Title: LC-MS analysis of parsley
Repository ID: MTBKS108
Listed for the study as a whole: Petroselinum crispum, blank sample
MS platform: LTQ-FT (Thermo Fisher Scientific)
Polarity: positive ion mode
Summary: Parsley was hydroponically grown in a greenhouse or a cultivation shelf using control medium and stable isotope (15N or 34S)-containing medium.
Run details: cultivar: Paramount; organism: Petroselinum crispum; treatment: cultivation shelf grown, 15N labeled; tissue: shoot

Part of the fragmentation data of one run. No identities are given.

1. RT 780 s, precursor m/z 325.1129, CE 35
126.920 9
144.867 14
162.858 29
216.933 2
247.022 2
253.034 8
258.969 11
268.205 11
269.213 49
271.086 26
288.234 13
288.867 100
289.929 7
307.151 11

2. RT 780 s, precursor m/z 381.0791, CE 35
200.971 100
214.304 2
219.044 80

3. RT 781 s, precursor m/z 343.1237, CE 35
164.012 5
181.075 5
198.869 4
259.756 10
272.197 10
289.204 34
290.005 5
297.359 6
325.216 100
326.121 55

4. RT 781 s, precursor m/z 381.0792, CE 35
200.939 91
219.062 100

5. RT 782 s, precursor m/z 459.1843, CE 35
309.324 100
329.361 46
403.572 39
441.172 50

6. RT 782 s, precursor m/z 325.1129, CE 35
126.970 9
144.886 18
162.934 32
247.078 4
253.027 9
258.965 13
268.234 5
269.165 17
270.953 38
288.351 23
288.955 100
306.928 12

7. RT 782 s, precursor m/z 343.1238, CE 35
144.866 17
289.093 24
314.373 100
325.399 34
326.265 30

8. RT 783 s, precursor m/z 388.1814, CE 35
127.016 21
144.936 8
162.893 14
208.061 23
225.989 24
288.892 24
306.977 18
324.936 100
343.058 7

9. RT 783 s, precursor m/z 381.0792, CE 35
200.984 100
219.014 90

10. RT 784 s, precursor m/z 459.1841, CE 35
288.924 57
340.664 100

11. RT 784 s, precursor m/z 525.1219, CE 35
363.159 100

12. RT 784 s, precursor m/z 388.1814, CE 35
126.888 35
145.136 18
208.173 29
225.912 21
288.979 44
306.666 21
316.176 11
325.022 100
341.899 19
379.259 15

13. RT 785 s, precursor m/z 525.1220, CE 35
354.099 3
363.099 100

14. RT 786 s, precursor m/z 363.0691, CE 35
108.963 10
200.933 100
281.867 24

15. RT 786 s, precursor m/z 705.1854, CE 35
363.175 6
381.224 10
525.217 31
543.226 100

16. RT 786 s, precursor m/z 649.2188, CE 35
282.904 100
341.182 75

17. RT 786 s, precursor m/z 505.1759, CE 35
255.521 45
268.356 28
487.793 38
505.179 100

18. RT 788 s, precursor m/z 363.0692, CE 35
201.047 100
239.211 27
275.009 18
345.426 16

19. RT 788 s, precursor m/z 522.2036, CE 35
269.176 39
271.288 15
272.205 15
289.169 39
296.802 100
298.305 49
325.051 15
346.990 19
422.482 28
487.181 15
503.672 51

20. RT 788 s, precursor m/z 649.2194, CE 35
412.816 100

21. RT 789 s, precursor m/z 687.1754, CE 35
363.123 12
525.178 100

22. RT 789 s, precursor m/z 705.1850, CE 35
363.055 5
381.144 10
525.239 29
543.219 100

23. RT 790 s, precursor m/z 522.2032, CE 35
270.294 100
288.793 22
296.784 41
343.073 56
420.862 24

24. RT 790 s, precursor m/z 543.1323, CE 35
363.119 28
364.173 3
381.138 100
382.077 11

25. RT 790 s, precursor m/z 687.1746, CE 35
363.181 10
525.274 100

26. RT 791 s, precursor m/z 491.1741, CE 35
148.902 100
296.299 39
335.179 30
472.545 38
474.170 11

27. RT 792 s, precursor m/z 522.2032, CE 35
342.905 70
487.152 49
504.456 100

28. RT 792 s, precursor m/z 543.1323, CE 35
363.095 25
364.155 4
381.132 100
382.126 11

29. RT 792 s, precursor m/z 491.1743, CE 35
149.109 100
246.984 13
293.030 23
471.243 36
473.470 13

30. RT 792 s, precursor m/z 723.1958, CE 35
723.193 100
